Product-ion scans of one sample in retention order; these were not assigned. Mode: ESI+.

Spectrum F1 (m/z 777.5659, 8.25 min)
117.0910  6 | 158.9572  6 | 175.0194  6 | 186.0247  8 | 226.9541  6 | 239.1158  6 | 443.3095  6 | 532.3374  6 | 692.4979  6 | 699.7444  7 | 709.4014  7 | 767.7405  6 | 775.4692  6 | 777.5742  100

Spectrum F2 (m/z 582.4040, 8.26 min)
111.0419  15 | 123.1193  11 | 125.0570  13 | 126.8865  13 | 128.1248  10 | 196.1372  10 | 209.0765  10 | 262.2101  11 | 282.2825  13 | 331.1236  11 | 497.3378  10 | 580.4089  10 | 580.8583  13 | 582.4008  100

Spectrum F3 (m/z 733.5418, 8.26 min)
158.9640  9 | 215.0731  5 | 264.0794  6 | 279.9753  6 | 285.1441  7 | 305.1924  6 | 315.9388  6 | 335.8922  6 | 465.6683  6 | 485.9456  6 | 529.2881  6 | 555.3527  7 | 623.4783  7 | 733.5468  100

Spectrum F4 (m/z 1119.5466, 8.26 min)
116.0534  31 | 128.1472  9 | 172.1169  72 | 174.1165  10 | 226.9507  12 | 244.9617  10 | 286.0433  11 | 311.9398  14 | 430.8685  9 | 471.1045  100 | 472.1159  39 | 473.1046  73 | 474.1160  20 | 475.0983  23

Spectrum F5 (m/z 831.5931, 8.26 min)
172.1098  56 | 173.0752  49 | 201.9467  54 | 226.9528  61 | 257.1332  58 | 358.2249  44 | 408.3858  45 | 422.8788  46 | 685.4507  47 | 719.4753  75 | 828.2355  48 | 829.5941  69 | 829.6509  50 | 831.5886  100

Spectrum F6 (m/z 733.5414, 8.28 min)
158.9671  14 | 165.8892  7 | 201.8505  8 | 226.9524  15 | 296.1200  7 | 324.9128  7 | 361.3318  7 | 404.1576  10 | 708.4688  7 | 714.4835  7 | 729.8170  8 | 730.5161  8 | 731.5502  12 | 733.5439  100

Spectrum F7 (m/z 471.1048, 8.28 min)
116.0528  33 | 128.1451  21 | 129.9856  20 | 140.9969  18 | 158.9674  16 | 172.1149  100 | 184.8809  17 | 204.0820  17 | 277.1485  23 | 385.1880  17 | 401.1822  19 | 404.2856  34 | 412.1671  18 | 468.3305  19

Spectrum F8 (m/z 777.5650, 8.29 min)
167.9231  14 | 172.0358  17 | 315.8857  13 | 349.2710  13 | 383.2764  14 | 437.1792  15 | 446.3107  15 | 505.2582  14 | 534.0654  14 | 572.3325  14 | 612.2976  14 | 707.4890  15 | 775.5439  18 | 777.5727  100

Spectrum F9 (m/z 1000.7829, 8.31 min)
158.9692  14 | 265.9656  12 | 439.2130  15 | 440.2032  11 | 495.2686  89 | 496.2736  23 | 497.2788  13 | 551.3308  69 | 552.3309  24 | 607.3927  87 | 608.3934  25 | 610.3961  11 | 663.4588  100 | 664.4564  29

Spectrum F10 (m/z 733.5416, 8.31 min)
158.9664  24 | 159.9652  24 | 226.9529  32 | 359.8768  25 | 371.1854  22 | 404.1497  22 | 478.3156  22 | 495.4332  23 | 549.3376  22 | 554.3450  23 | 607.4040  22 | 730.4896  25 | 731.5551  24 | 733.5458  100

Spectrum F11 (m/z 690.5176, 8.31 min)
185.1517  8 | 225.0698  7 | 270.9578  7 | 300.9620  8 | 451.2350  8 | 621.4278  10 | 622.4155  9 | 630.5353  8 | 671.6141  8 | 683.8886  7 | 686.4418  30 | 687.4422  100 | 688.4492  55 | 690.5270  62

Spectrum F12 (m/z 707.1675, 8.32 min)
134.9980  14 | 207.0412  14 | 288.0148  14 | 324.3392  14 | 399.1678  15 | 439.1957  16 | 478.2894  15 | 495.2646  20 | 565.4400  14 | 619.1674  19 | 663.5048  15 | 687.5211  15 | 705.5244  17 | 707.1658  100

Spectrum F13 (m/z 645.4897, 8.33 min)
135.0072  6 | 184.8918  6 | 186.9461  5 | 200.9665  6 | 233.0397  7 | 262.0974  5 | 291.1028  6 | 347.1801  6 | 441.2795  11 | 503.9842  6 | 642.9310  6 | 643.4243  6 | 643.4594  6 | 645.4905  100

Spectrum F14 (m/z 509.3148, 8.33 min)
116.0488  59 | 135.0049  40 | 140.1451  45 | 184.8891  42 | 211.0901  56 | 312.8123  43 | 371.1671  100 | 376.0364  44 | 377.2183  50 | 506.3197  46 | 506.3560  75 | 507.3182  56 | 507.3472  53 | 507.6501  38

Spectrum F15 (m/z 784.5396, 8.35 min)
107.0749  4 | 118.1254  3 | 122.0979  100 | 122.1240  7 | 123.0947  14 | 124.0890  10 | 384.1397  3 | 461.8368  4 | 495.2773  5 | 551.3235  5 | 561.0049  4 | 607.3987  5 | 663.4468  4 | 685.4431  4

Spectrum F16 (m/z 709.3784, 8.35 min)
327.0835  76 | 364.1787  64 | 384.1379  58 | 439.2012  89 | 495.2634  100 | 551.3317  98 | 552.3298  63 | 607.3870  83 | 663.4497  50 | 687.4750  58 | 705.4816  50 | 707.1614  64 | 707.2057  70 | 709.3848  74

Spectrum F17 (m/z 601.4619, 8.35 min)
117.0861  9 | 142.9368  6 | 158.9640  6 | 177.1137  5 | 184.8909  7 | 319.2232  8 | 366.2274  5 | 419.2154  6 | 433.2847  5 | 575.3889  6 | 598.3814  7 | 598.9000  7 | 599.4678  8 | 601.4689  100

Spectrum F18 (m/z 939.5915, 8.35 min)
124.9214  7 | 173.0791  5 | 216.9248  5 | 226.9516  8 | 262.1812  5 | 274.2768  5 | 275.1563  6 | 277.1840  11 | 278.1048  7 | 279.1701  5 | 284.1638  6 | 430.9017  5 | 859.1453  5 | 939.5986  100

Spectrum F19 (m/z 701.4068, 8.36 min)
126.9942  41 | 158.9649  96 | 225.0489  38 | 226.9499  100 | 312.3092  40 | 360.3263  47 | 365.1745  44 | 427.2162  47 | 447.2996  38 | 482.7702  41 | 565.1041  40 | 619.1874  50 | 698.4818  47 | 699.4868  38

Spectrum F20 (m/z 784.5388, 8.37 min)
107.0756  4 | 122.0967  100 | 123.0958  12 | 124.0895  24 | 158.9630  5 | 226.9485  3 | 252.8773  4 | 384.1454  5 | 439.2070  10 | 452.3177  3 | 495.2683  9 | 607.3975  7 | 663.4615  4 | 782.5484  4

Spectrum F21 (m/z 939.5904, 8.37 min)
171.0738  17 | 185.9458  17 | 226.9610  31 | 243.9435  29 | 276.1684  17 | 277.1737  19 | 280.2649  20 | 282.1238  18 | 284.1566  26 | 458.0246  19 | 685.4427  22 | 689.5413  20 | 690.2052  17 | 939.5856  100

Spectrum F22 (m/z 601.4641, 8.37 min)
158.9647  14 | 176.9652  15 | 200.8506  14 | 225.1083  13 | 226.9575  14 | 508.3538  15 | 535.4548  18 | 554.8879  14 | 583.3884  14 | 598.4003  14 | 598.8758  16 | 599.3442  16 | 599.4183  15 | 601.4659  100

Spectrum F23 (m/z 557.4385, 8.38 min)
184.8947  5 | 193.1244  5 | 213.0056  5 | 217.0799  6 | 227.9451  6 | 230.2737  6 | 368.2306  5 | 474.3622  5 | 492.6544  5 | 554.3774  17 | 555.3829  6 | 555.4713  9 | 555.8729  5 | 557.4410  100

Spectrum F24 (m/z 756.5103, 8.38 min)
254.0865  4 | 335.0722  8 | 442.3039  5 | 640.2906  5 | 656.3328  14 | 657.3189  4 | 685.4293  13 | 686.4384  17 | 695.3432  11 | 696.3529  17 | 711.3818  37 | 712.3846  100 | 713.3891  48 | 714.3881  6

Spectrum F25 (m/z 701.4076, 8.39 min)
107.9698  29 | 109.8996  30 | 211.0261  34 | 226.9500  81 | 252.8740  30 | 267.0825  29 | 356.3208  25 | 433.2797  25 | 479.2641  36 | 591.3806  40 | 617.4540  26 | 685.4362  25 | 698.8539  27 | 701.4047  100

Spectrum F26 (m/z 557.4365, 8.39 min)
216.9214  15 | 267.0792  10 | 312.2874  11 | 363.1457  11 | 365.4058  11 | 474.3506  10 | 524.8688  11 | 538.8448  16 | 554.3907  23 | 555.0330  12 | 555.3134  11 | 555.3901  10 | 555.4482  12 | 557.4417  100

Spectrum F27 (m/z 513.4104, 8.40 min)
95.9744  7 | 116.0529  9 | 122.0966  7 | 226.9574  7 | 238.9031  7 | 275.7979  9 | 299.1480  7 | 330.2400  7 | 333.1725  8 | 375.2642  7 | 379.8042  10 | 416.3551  7 | 511.8056  7 | 513.4140  100

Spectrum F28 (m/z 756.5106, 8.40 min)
424.2726  6 | 656.3182  8 | 657.3239  6 | 685.4342  15 | 686.4409  22 | 687.4462  7 | 695.3503  12 | 696.3499  20 | 698.3733  6 | 711.3795  49 | 712.3837  100 | 713.3878  33 | 714.3939  8 | 756.5155  10

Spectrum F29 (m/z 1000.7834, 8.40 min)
226.9530  38 | 337.1075  19 | 338.3448  25 | 439.2023  26 | 495.2631  100 | 496.2737  60 | 551.3289  92 | 552.3364  47 | 553.3447  25 | 607.3889  83 | 608.3996  33 | 609.3945  20 | 663.4546  65 | 664.4604  36

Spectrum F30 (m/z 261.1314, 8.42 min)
143.0509  42 | 206.0056  31 | 217.9899  13 | 242.0979  22 | 261.1280  100

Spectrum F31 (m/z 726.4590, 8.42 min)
685.4374  100 | 686.4396  45 | 687.4444  11

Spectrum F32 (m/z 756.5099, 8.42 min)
387.2140  5 | 490.1918  4 | 656.3165  4 | 685.4329  20 | 686.4357  10 | 687.4408  6 | 691.4241  5 | 695.3434  10 | 696.3491  17 | 697.3562  6 | 711.3817  45 | 712.3843  100 | 713.3900  37 | 714.3831  11

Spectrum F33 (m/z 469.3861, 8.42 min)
116.0487  16 | 128.1428  14 | 160.0078  19 | 172.1177  16 | 173.1182  13 | 198.0119  15 | 221.9809  13 | 286.0150  14 | 385.1709  14 | 420.2999  15 | 426.2539  22 | 466.5359  14 | 467.8092  14 | 469.3860  100

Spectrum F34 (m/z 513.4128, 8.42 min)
107.9740  15 | 115.9844  20 | 135.0071  15 | 143.0175  16 | 155.0668  16 | 158.9681  19 | 185.8914  18 | 288.1395  14 | 355.3487  14 | 382.2871  19 | 464.1617  14 | 503.5101  18 | 507.2506  16 | 513.4166  100

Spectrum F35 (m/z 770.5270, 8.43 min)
108.0813  100 | 109.0769  32 | 110.0772  14 | 139.0797  9 | 162.0561  10 | 216.1045  10 | 226.9534  20 | 243.1209  8 | 282.9703  9 | 438.2907  8 | 607.3797  9 | 685.4440  23 | 686.4451  11 | 768.4791  10

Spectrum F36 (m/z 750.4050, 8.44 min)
521.2264  2 | 653.3211  5 | 654.3196  2 | 655.3148  2 | 685.4385  5 | 693.3490  20 | 694.3514  9 | 695.3511  12 | 696.3541  2 | 709.3810  100 | 710.3840  44 | 711.3805  49 | 712.3831  20 | 713.3821  3

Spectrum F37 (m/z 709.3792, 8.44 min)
371.1667  39 | 383.1404  70 | 384.1725  54 | 439.1976  90 | 495.2692  97 | 496.2666  39 | 551.3365  100 | 552.3265  37 | 607.3836  54 | 608.3846  77 | 619.4288  38 | 663.4647  56 | 687.4783  62 | 709.3815  73

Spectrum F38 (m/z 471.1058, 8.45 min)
100.1047  18 | 116.0529  20 | 117.0499  17 | 133.9844  20 | 157.1281  18 | 172.1148  100 | 206.0857  17 | 275.2065  17 | 424.1438  17 | 425.2061  22 | 460.1437  19 | 468.2954  18 | 469.2261  18 | 469.3886  51

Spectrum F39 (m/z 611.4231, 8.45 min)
227.0833  7 | 255.2356  7 | 269.0049  7 | 281.0463  8 | 283.2692  10 | 520.7413  9 | 524.7229  8 | 552.3494  7 | 607.5388  7 | 608.9180  8 | 609.3428  8 | 609.3924  14 | 609.4319  8 | 611.4233  100

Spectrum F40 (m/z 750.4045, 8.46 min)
387.2114  4 | 487.1823  3 | 631.4269  3 | 653.3145  4 | 685.4329  5 | 693.3487  19 | 694.3528  7 | 695.3472  8 | 696.3475  3 | 709.3804  100 | 710.3835  53 | 711.3804  59 | 712.3823  18 | 713.3803  3

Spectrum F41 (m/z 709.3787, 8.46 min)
383.1413  44 | 440.1941  32 | 495.2632  100 | 496.2756  23 | 551.3275  81 | 607.3907  66 | 608.3965  43 | 663.4513  31 | 668.4638  25 | 687.4442  22 | 693.3448  42 | 705.5000  26 | 707.4871  25 | 709.3826  38

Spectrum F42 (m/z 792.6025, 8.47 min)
130.1588  100 | 131.1600  11 | 134.1006  12 | 158.9718  11 | 378.8654  10 | 440.2040  17 | 447.1631  11 | 485.4131  11 | 495.2647  16 | 552.3297  12 | 685.4317  27 | 686.4335  10 | 709.3758  24 | 712.4045  10

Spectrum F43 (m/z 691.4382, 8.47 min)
131.0835  9 | 133.1010  15 | 187.0777  10 | 189.0981  11 | 251.0955  20 | 269.1047  19 | 309.2659  10 | 495.2682  16 | 551.3252  10 | 687.4411  68 | 688.4474  100 | 689.4520  45 | 689.5106  17 | 691.4455  38

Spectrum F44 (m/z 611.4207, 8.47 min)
120.9883  17 | 129.9897  12 | 135.0090  15 | 173.1570  13 | 184.8830  12 | 242.8968  17 | 255.2251  15 | 265.2052  12 | 283.2731  17 | 545.4520  12 | 553.2047  13 | 576.8627  15 | 609.3596  37 | 611.4249  100

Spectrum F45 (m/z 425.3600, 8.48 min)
259.0507  50 | 267.1210  56 | 280.0743  49 | 311.2958  58 | 332.1554  50 | 357.1396  53 | 381.3099  57 | 385.1789  22 | 387.1736  56 | 403.2045  68 | 408.2959  42 | 423.2827  21 | 423.4506  69 | 425.3589  100

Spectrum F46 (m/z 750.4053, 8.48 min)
387.2054  4 | 631.4255  4 | 653.3198  6 | 655.3215  4 | 685.4391  5 | 693.3501  31 | 694.3540  18 | 695.3488  12 | 696.3533  6 | 709.3807  100 | 710.3834  49 | 711.3806  53 | 712.3827  19 | 713.3842  5

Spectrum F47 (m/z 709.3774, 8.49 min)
226.9483  33 | 371.1577  34 | 383.1397  34 | 439.2071  39 | 440.2066  52 | 495.2673  100 | 496.2693  78 | 551.3237  56 | 607.3956  38 | 607.4015  61 | 608.3999  79 | 688.4875  37 | 707.4633  75 | 709.3871  38

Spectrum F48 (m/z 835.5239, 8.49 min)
158.9655  26 | 172.1097  19 | 173.0783  100 | 173.1125  14 | 174.0823  18 | 174.1265  37 | 175.1248  92 | 176.1400  36 | 178.1580  18 | 181.7950  14 | 226.9503  43 | 314.9872  16 | 340.1692  14 | 685.4419  39

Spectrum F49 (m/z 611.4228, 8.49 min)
133.0461  25 | 149.0502  28 | 243.9592  25 | 252.8771  34 | 253.8831  23 | 255.2270  23 | 256.2303  27 | 283.0269  40 | 283.2633  41 | 283.2863  28 | 428.2360  23 | 609.3361  57 | 609.4137  25 | 611.4236  100

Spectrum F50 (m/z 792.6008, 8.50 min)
130.1601  100 | 131.1625  14 | 134.0972  19 | 236.9781  10 | 269.1028  9 | 439.2072  12 | 459.2730  9 | 553.3273  9 | 607.3693  10 | 685.4432  24 | 686.4305  15 | 709.3806  16 | 710.3866  12 | 711.3911  12

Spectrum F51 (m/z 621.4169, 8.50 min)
129.9854  13 | 155.2030  15 | 158.9669  16 | 168.9612  16 | 184.8914  14 | 226.9466  28 | 240.9562  19 | 249.9297  14 | 310.3033  14 | 382.9445  15 | 585.3796  18 | 612.6610  17 | 618.4493  21 | 621.4207  100

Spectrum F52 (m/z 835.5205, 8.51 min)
123.0906  8 | 154.0202  10 | 170.0912  8 | 171.0603  11 | 172.1139  26 | 173.0792  100 | 174.0753  9 | 175.1220  32 | 176.1287  13 | 176.1461  18 | 226.9504  19 | 685.4353  25 | 831.6088  18 | 833.6150  9

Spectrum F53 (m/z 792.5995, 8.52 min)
124.0796  15 | 130.1595  100 | 130.9859  14 | 135.1019  15 | 226.9539  14 | 415.1097  14 | 552.3433  13 | 561.0373  16 | 607.3743  19 | 607.4143  17 | 685.4297  20 | 686.4396  23 | 709.3862  27 | 712.3578  22

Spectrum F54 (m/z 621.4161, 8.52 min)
113.0644  21 | 158.9673  20 | 226.9535  34 | 247.2063  17 | 248.8927  17 | 339.1573  21 | 352.8619  24 | 374.2898  17 | 411.1451  19 | 424.9193  18 | 618.4203  18 | 618.5056  23 | 619.4325  30 | 621.4166  100

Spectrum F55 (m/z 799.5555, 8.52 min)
116.0595  9 | 121.0872  8 | 134.0966  16 | 136.0567  9 | 136.1121  100 | 137.1099  42 | 243.9382  8 | 265.9737  9 | 320.9427  8 | 442.3124  8 | 466.3285  9 | 467.3099  8 | 551.3221  8 | 574.3575  9

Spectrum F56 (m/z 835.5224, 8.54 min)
160.1010  9 | 172.1102  18 | 173.0799  100 | 173.1228  16 | 174.0873  23 | 175.1252  31 | 176.1245  15 | 176.1467  12 | 226.9578  12 | 299.1723  12 | 362.9259  9 | 490.3424  10 | 685.4368  37 | 832.6080  10

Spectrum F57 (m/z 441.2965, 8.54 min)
147.1190  67 | 158.0701  77 | 208.0416  65 | 219.0461  73 | 283.1678  80 | 291.0828  72 | 324.6508  100 | 344.6552  98 | 352.6712  68 | 362.1529  82 | 408.3814  65 | 418.1442  65 | 418.2785  70 | 439.3955  67

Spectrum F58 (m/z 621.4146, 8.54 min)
109.0687  25 | 129.9901  50 | 160.8700  19 | 184.8916  20 | 226.9725  20 | 240.9597  20 | 340.3759  20 | 517.7667  21 | 554.3865  20 | 568.3584  22 | 618.4424  24 | 619.4009  30 | 619.4340  53 | 621.4124  100

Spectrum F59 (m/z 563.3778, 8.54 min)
133.9868  10 | 226.9520  19 | 243.9532  14 | 272.0594  13 | 281.2954  11 | 292.8819  12 | 375.2028  12 | 419.2560  12 | 521.8550  10 | 553.3279  15 | 560.5046  14 | 561.3924  33 | 561.4379  16 | 563.3790  100

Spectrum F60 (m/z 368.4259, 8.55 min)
128.9529  14 | 158.9697  26 | 184.8908  18 | 225.1472  16 | 229.0522  16 | 282.2844  11 | 292.1262  14 | 316.3561  14 | 324.3245  22 | 324.7082  18 | 339.8099  16 | 366.0227  6 | 366.1902  16 | 368.4286  100

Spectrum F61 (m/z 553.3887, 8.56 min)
129.9835  11 | 174.0205  12 | 216.9308  9 | 226.9535  11 | 283.2655  9 | 385.1768  10 | 454.0431  10 | 456.2128  15 | 470.4224  10 | 550.6251  37 | 551.3358  13 | 551.3760  11 | 551.6320  25 | 553.3898  100

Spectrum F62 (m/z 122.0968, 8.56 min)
95.1265  14 | 100.0612  21 | 106.0638  51 | 107.0741  100 | 108.0764  33 | 119.0765  22 | 122.0947  51

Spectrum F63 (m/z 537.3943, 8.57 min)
110.9812  100 | 111.0400  83 | 172.1091  97 | 191.1083  79 | 265.0348  72 | 265.9622  76 | 265.9882  79 | 274.8244  79 | 287.1510  71 | 385.1807  71 | 395.1739  74 | 403.2063  71 | 431.3525  78 | 483.2035  90

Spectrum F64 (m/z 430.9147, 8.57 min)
149.0229  31 | 158.9634  39 | 182.8894  37 | 197.9730  43 | 203.0231  39 | 226.9490  27 | 227.0390  41 | 279.7659  33 | 311.2999  46 | 312.2876  30 | 425.0882  33 | 428.4350  27 | 429.2346  35 | 429.3208  100

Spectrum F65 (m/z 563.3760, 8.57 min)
158.9642  42 | 159.9603  16 | 226.9444  42 | 237.9664  18 | 298.1273  19 | 301.2212  18 | 358.1537  19 | 421.1662  19 | 526.3532  17 | 539.3269  18 | 561.3397  23 | 561.3956  48 | 561.4438  16 | 563.3793  100

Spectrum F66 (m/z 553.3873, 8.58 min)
107.9659  15 | 136.0290  11 | 185.0163  13 | 199.1367  10 | 283.2753  10 | 311.2918  11 | 375.2919  14 | 392.3656  11 | 515.4105  10 | 550.6294  27 | 551.3651  42 | 551.6358  18 | 551.7005  20 | 553.3920  100

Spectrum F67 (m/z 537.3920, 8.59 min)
129.9879  21 | 149.0446  34 | 164.0691  24 | 218.0401  21 | 281.0488  24 | 282.2713  21 | 282.3014  23 | 326.9637  24 | 402.0040  21 | 441.2171  65 | 497.2805  100 | 498.2850  24 | 521.9648  27 | 534.3462  23

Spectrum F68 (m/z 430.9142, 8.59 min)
155.9682  28 | 184.8972  33 | 226.9611  36 | 297.0867  27 | 311.2092  23 | 311.2936  100 | 312.3048  25 | 322.1850  34 | 360.3262  23 | 394.7504  25 | 404.9263  35 | 418.1732  30 | 428.3028  25 | 429.3241  97

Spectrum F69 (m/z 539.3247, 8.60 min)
147.0442  7 | 184.8874  9 | 283.0476  6 | 299.0670  6 | 385.1389  7 | 441.2177  18 | 442.2115  9 | 442.2191  6 | 474.7221  6 | 497.2778  100 | 498.2877  41 | 499.2902  20 | 537.3347  6 | 537.4023  8

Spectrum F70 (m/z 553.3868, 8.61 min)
97.1029  26 | 156.9561  25 | 158.9616  30 | 168.0984  26 | 199.0972  25 | 291.9187  26 | 295.0863  42 | 298.3511  57 | 309.1723  31 | 512.3149  27 | 522.6101  25 | 550.6244  81 | 551.3715  41 | 553.3831  100

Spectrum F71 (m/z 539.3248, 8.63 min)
171.0530  7 | 178.0976  7 | 329.0045  7 | 385.1550  13 | 386.1454  9 | 433.3009  7 | 441.2168  36 | 442.2175  15 | 497.2787  100 | 498.2773  47 | 499.2847  7 | 537.3437  12 | 537.3878  13 | 539.3220  7

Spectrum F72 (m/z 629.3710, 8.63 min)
132.9935  21 | 186.8916  21 | 215.0001  20 | 253.8722  21 | 269.2436  25 | 309.2004  24 | 460.2381  28 | 476.2977  22 | 506.3563  22 | 563.3781  34 | 626.4086  21 | 627.4526  21 | 627.5298  21 | 629.3685  100

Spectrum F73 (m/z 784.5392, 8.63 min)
106.0613  14 | 107.0750  29 | 122.0967  100 | 123.1015  24 | 158.9571  22 | 180.2288  13 | 226.9529  31 | 256.1595  15 | 282.1541  13 | 439.1931  22 | 552.3521  14 | 614.7919  16 | 726.4861  13 | 756.0390  13

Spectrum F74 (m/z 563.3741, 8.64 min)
142.0624  21 | 144.9329  21 | 158.9630  31 | 182.0852  20 | 226.9554  83 | 240.2280  21 | 282.2735  21 | 283.2617  19 | 527.3026  20 | 560.3163  19 | 560.4766  23 | 561.3846  49 | 561.5199  23 | 563.3748  100

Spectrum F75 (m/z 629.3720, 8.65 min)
129.9897  15 | 173.9860  16 | 185.1326  15 | 191.0309  15 | 218.9136  15 | 255.8198  14 | 269.2457  14 | 297.2820  13 | 342.2873  14 | 357.1331  15 | 419.2194  16 | 601.5009  20 | 626.3920  19 | 629.3720  100

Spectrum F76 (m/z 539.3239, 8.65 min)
122.1016  20 | 158.9648  21 | 184.8824  58 | 198.0203  25 | 265.0175  20 | 317.0220  22 | 323.7513  34 | 441.2122  35 | 442.2179  25 | 477.2406  23 | 497.2755  33 | 498.2843  29 | 537.3428  26 | 537.3907  100

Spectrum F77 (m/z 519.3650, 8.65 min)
96.0955  31 | 135.0071  30 | 149.0420  32 | 158.9723  31 | 216.1426  34 | 265.9682  28 | 295.1035  30 | 295.1274  34 | 381.3148  31 | 407.2442  72 | 408.2480  30 | 458.4081  31 | 517.3656  56 | 519.3722  100

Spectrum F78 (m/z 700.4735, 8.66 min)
150.0911  33 | 158.9662  29 | 226.9528  57 | 228.1364  22 | 274.1464  30 | 311.2900  32 | 312.2981  26 | 320.1516  35 | 591.4086  36 | 640.4659  27 | 641.4640  23 | 697.4077  26 | 697.6186  25 | 700.4729  100

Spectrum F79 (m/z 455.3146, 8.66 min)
175.1325  80 | 213.0492  57 | 230.9448  89 | 323.1464  82 | 328.1458  48 | 329.1814  25 | 330.7939  100 | 371.1544  70 | 385.1878  73 | 392.7201  84 | 410.3224  59 | 413.2788  52 | 414.2650  100 | 453.6861  50

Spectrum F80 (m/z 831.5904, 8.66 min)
173.1025  30 | 216.9191  42 | 391.2818  27 | 426.1550  27 | 477.1927  28 | 538.3234  26 | 546.4255  26 | 607.3488  26 | 612.7948  27 | 707.4515  31 | 719.4861  71 | 753.4362  34 | 829.6314  31 | 831.5977  100

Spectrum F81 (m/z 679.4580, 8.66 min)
109.0999  19 | 158.9638  42 | 297.2761  34 | 315.1042  22 | 320.1517  19 | 327.3027  21 | 382.1470  20 | 487.3370  23 | 495.2583  29 | 546.3604  19 | 677.2628  23 | 677.4515  27 | 677.4675  34 | 679.4584  100

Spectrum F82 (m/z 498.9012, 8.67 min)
107.9699  77 | 129.9878  66 | 155.0643  64 | 158.9649  100 | 163.1423  83 | 226.9557  64 | 258.9521  86 | 295.0248  75 | 371.1582  67 | 433.1807  69 | 439.3372  64 | 495.5656  63 | 496.3235  66 | 497.3483  64

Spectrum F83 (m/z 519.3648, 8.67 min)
129.9837  18 | 130.1608  18 | 130.9955  14 | 156.9866  17 | 158.9653  15 | 202.9327  15 | 221.1137  16 | 221.1492  15 | 270.3200  15 | 296.1203  15 | 407.2461  23 | 416.7956  16 | 517.3832  21 | 519.3663  100

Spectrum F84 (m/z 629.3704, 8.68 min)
159.0506  18 | 176.9976  18 | 184.8939  22 | 191.0370  21 | 226.9562  33 | 323.1225  16 | 349.2050  16 | 383.1333  17 | 388.2890  23 | 408.2019  16 | 499.3449  17 | 598.3928  45 | 614.4139  16 | 629.3763  100

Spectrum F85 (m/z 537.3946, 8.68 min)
124.9372  78 | 128.9579  62 | 129.9870  80 | 136.1013  69 | 172.0624  68 | 184.8945  92 | 197.9816  71 | 235.1353  62 | 282.0547  69 | 296.8199  62 | 329.2475  62 | 497.2773  68 | 535.3095  65 | 535.3555  100

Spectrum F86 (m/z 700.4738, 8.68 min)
123.9448  24 | 158.9662  34 | 226.9520  100 | 256.1440  30 | 274.1497  30 | 311.2947  40 | 420.3259  24 | 528.3337  42 | 641.4669  46 | 657.4249  34 | 662.4661  32 | 697.3582  26 | 697.6368  33 | 700.4761  67

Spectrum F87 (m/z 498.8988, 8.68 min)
118.9747  33 | 122.0927  34 | 158.9662  100 | 164.0491  38 | 168.8663  38 | 226.9530  52 | 227.1473  41 | 227.9614  33 | 372.2377  36 | 375.1810  38 | 412.0390  35 | 455.3117  33 | 467.7979  42 | 496.3385  39

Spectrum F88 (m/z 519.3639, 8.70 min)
122.0993  27 | 129.9860  27 | 184.0057  26 | 202.9015  26 | 213.0121  30 | 234.0318  33 | 268.2689  25 | 277.1459  30 | 366.0963  27 | 407.2380  56 | 409.7153  29 | 486.2804  37 | 517.3661  30 | 519.3694  100

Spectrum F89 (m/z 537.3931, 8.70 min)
107.0972  21 | 111.0802  28 | 128.9556  27 | 158.9628  20 | 178.0663  20 | 227.0363  22 | 244.1500  22 | 265.9626  20 | 269.8816  22 | 314.8192  21 | 385.1773  20 | 441.2806  23 | 534.3337  23 | 537.3975  100

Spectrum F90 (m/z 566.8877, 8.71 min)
120.9803  56 | 137.1039  49 | 158.9639  100 | 178.9997  49 | 226.9510  62 | 227.9579  51 | 228.0631  51 | 235.2971  82 | 353.2296  55 | 427.3200  57 | 463.2761  49 | 563.3802  89 | 564.3914  65 | 565.3442  80

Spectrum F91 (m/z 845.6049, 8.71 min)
158.9618  65 | 214.2747  30 | 226.9481  49 | 228.9597  28 | 243.9436  48 | 279.0872  69 | 297.0983  36 | 459.3348  30 | 622.3703  39 | 673.4927  38 | 783.6065  27 | 843.5906  40 | 844.0810  28 | 845.6160  100

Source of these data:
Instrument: maXis
Study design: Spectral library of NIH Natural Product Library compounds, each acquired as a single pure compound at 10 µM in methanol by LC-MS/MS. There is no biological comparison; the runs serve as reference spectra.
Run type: standard
Method: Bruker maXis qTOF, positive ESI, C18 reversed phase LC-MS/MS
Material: natural product library compound MLS001141329
Dataset: NIH Natural Products Library
